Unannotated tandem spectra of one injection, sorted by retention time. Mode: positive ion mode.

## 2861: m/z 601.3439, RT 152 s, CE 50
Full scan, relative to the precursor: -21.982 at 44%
(70.0652,232) (72.0807,879) (86.0964,999) (231.1692,238)

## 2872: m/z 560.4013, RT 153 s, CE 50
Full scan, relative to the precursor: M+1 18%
(60.0296,316) (70.0653,654) (72.0807,999) (73.9050,375) (86.0962,586) (104.9087,372) (396.0330,400) (445.7744,345) (547.0696,389)

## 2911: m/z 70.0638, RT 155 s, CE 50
(43.0541,11) (68.0494,9) (70.0650,999)

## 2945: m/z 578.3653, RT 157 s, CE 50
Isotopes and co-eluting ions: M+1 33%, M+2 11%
(70.0650,370) (93.3414,203) (116.4094,237) (179.0184,207) (228.4101,999) (299.1050,230)

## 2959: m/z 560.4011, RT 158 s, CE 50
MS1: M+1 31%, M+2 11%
(61.9689,324) (70.0650,999) (72.0808,735) (240.8124,380) (348.8371,351) (509.4042,333)

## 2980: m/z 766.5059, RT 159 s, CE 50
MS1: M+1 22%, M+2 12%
(177.0224,103) (207.5717,120) (228.4176,999) (229.1560,172) (233.4687,113) (676.8781,129)

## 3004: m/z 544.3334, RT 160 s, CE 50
(70.0650,999) (86.0961,517) (122.8998,174) (337.1322,180)

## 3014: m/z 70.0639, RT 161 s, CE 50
(43.0542,9) (68.0493,7) (70.0650,999)

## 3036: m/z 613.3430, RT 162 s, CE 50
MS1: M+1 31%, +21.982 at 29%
(70.0652,374) (96.1614,222) (116.9105,204) (228.4266,999) (426.9936,220)

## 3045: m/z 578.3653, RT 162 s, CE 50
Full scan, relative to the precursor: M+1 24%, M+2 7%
(61.1796,267) (70.0652,520) (86.0968,403) (106.8943,267) (126.3410,302) (132.5663,278) (143.3735,255) (228.4003,879) (228.4329,999)

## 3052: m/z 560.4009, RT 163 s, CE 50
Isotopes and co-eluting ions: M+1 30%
(61.1184,295) (62.3134,327) (70.0651,820) (72.0807,311) (126.4717,266) (152.7250,255) (228.4217,999) (464.6716,264)

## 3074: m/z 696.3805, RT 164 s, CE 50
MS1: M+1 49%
(161.5268,221) (228.4106,999) (595.9351,231)

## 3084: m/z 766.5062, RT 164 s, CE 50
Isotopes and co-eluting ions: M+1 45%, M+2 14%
(101.6415,223) (183.1463,274) (228.4016,999) (228.4340,860) (229.1559,252) (325.0941,187)

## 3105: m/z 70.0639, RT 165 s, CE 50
(43.0542,11) (68.0493,6) (70.0650,999)

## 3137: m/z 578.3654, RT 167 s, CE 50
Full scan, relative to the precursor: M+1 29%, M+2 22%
(70.0653,379) (86.0965,999) (113.0602,323) (181.9067,326) (377.9171,313)

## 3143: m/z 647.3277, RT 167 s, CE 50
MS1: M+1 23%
(70.0650,999) (86.0965,736) (112.9031,492) (155.1465,513) (321.7717,531)

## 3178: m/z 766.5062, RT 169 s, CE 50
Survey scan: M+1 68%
(229.1547,811) (505.5510,940) (513.6791,878) (715.0760,999)

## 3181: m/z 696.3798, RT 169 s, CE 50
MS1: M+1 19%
(78.9286,112) (190.7260,111) (193.9890,127) (228.3593,165) (228.4134,999) (228.4632,347) (520.7979,106)

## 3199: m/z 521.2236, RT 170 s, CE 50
(61.5878,205) (86.6884,180) (228.3743,264) (228.4234,999) (409.4651,224) (473.8557,166)

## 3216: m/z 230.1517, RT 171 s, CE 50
(70.0650,999) (71.0683,506) (86.0963,42)

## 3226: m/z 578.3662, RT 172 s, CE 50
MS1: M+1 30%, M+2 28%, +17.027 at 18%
(70.0650,967) (81.0871,384) (86.0964,999) (510.9869,403)

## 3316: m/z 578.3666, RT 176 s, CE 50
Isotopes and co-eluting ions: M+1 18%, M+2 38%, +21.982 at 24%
(70.0651,151) (78.6791,49) (94.8521,52) (144.2070,56) (156.5658,49) (228.4172,999) (239.3603,55) (243.9494,49)

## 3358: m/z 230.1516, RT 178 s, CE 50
(70.0650,999) (71.0683,507) (86.0963,40)

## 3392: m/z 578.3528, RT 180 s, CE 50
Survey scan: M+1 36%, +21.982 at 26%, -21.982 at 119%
(70.0650,313) (108.2522,61) (199.8905,63) (228.4172,999) (256.8081,62)

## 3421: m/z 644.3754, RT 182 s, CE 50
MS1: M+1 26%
(70.0651,999) (76.8844,542) (110.0714,796) (251.1511,732) (476.2911,581) (576.2999,668) (607.5042,605)

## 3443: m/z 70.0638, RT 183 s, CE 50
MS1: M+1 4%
(43.0541,11) (68.0493,6) (70.0650,999)

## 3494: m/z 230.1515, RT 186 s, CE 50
(70.0650,999) (71.0683,532)

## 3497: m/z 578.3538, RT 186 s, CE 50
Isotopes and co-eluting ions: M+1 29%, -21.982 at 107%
(65.1046,141) (68.4337,122) (70.0652,358) (83.2834,137) (92.0765,161) (105.5920,160) (228.4052,999) (228.4362,345) (515.0126,146)

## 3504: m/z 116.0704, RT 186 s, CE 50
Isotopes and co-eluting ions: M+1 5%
(70.0650,999) (116.0705,200)

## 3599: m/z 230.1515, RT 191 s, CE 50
(70.0650,999) (71.0683,547) (86.0964,42)

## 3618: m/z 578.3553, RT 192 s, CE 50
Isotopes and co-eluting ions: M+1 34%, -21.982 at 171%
(70.0649,999) (71.8964,457) (188.1757,473) (218.0457,466)

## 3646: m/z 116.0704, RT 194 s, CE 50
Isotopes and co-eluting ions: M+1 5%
(70.0650,999) (116.0705,209)

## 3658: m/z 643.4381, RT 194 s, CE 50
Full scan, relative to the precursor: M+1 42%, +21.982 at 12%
(70.0650,999) (72.0808,557) (86.0965,602) (592.3749,446)

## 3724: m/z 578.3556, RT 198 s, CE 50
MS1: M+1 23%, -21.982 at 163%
(70.0652,406) (72.0809,123) (94.3339,100) (228.4170,999) (273.4092,99) (529.0572,104)

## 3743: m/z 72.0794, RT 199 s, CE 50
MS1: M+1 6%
(55.0541,904) (57.0572,129) (72.0806,999)

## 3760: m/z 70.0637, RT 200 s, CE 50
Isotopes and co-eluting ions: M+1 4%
(43.0542,12) (68.0493,9) (70.0650,999)

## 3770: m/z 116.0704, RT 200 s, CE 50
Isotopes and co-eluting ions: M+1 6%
(70.0650,999) (116.0705,201)

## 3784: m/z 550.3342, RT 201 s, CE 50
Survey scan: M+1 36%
(70.0649,999) (117.9693,599) (135.9756,630) (469.4399,685)

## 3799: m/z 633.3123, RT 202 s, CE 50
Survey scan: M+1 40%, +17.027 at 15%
(70.0653,428) (72.0806,999) (149.9172,299) (152.1307,345) (294.7532,329)

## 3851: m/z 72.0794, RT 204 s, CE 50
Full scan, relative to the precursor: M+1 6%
(55.0541,999) (57.0572,166) (72.0807,917)

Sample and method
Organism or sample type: Escherichia coli
Mass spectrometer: Thermo Orbitrap Exploris 240
Sample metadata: time: 2 h; dose: 4x MIC; strain: clinical isolate; material: culture supernatant
Project: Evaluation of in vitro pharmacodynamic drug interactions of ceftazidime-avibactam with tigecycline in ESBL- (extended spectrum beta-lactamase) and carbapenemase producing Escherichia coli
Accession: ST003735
